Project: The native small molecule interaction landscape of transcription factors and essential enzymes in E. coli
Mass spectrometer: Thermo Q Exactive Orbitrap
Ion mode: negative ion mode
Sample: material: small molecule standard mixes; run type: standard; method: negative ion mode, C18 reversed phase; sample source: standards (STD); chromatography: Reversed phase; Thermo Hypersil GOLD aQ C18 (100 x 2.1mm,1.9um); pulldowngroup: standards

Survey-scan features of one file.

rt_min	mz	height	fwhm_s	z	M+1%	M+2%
1.74	358.890	4.5e3	8	-	-	-
1.76	269.049	1.0e4	31	-	-	-
1.76	448.866	5.1e3	14	-	-	-
1.77	402.821	1.1e4	11	-	-	-
1.77	216.906	8.1e3	66	-	-	-
1.77	478.930	7.3e3	13	-	-	-
1.77	544.802	6.2e3	9	-	-	-
1.77	454.823	5.8e3	13	-	-	-
1.77	332.874	5.4e3	37	-	-	-
1.79	227.067	1.9e4	10	-	-	-
1.79	308.961	6.9e3	13	-	-	-
1.79	328.890	6.2e3	14	-	-	-
1.79	259.119	5.9e3	27	-	-	-
1.79	520.803	5.5e3	13	-	-	-
1.81	425.847	6.2e3	11	-	-	-
1.81	498.885	5.6e3	7	-	-	-
1.83	206.997	1.7e4	16	-	-	-
1.83	213.076	8.9e3	54	-	-	-
1.83	224.963	8.8e3	16	-	-	-
1.83	468.908	8.1e3	10	-	-	-
1.83	320.978	6.8e3	13	-	-	-
1.83	296.893	6.3e3	24	-	-	-
1.83	296.867	5.8e3	16	-	-	-
1.85	364.950	9.7e4	16	1	12	-
1.85	348.973	2.5e4	18	-	-	-
1.85	271.014	1.6e4	14	-	-	-
1.85	348.992	1.6e4	11	-	-	-
1.85	348.923	1.1e4	49	-	-	-
1.85	282.006	1.1e4	9	-	-	-
1.85	228.915	8.9e3	52	-	-	-
1.85	354.921	7.8e3	13	-	-	-
1.85	594.805	7.5e3	20	-	-	-
1.85	356.860	7.1e3	18	-	-	-
1.85	408.838	7.0e3	20	-	-	-
1.85	464.795	6.8e3	10	-	-	-
1.85	460.793	6.8e3	9	-	-	-
1.85	225.942	6.1e3	23	-	-	-
1.85	285.029	6.1e3	8	-	-	-
1.85	236.923	6.0e3	22	-	-	-
1.85	338.951	5.7e3	11	-	-	-
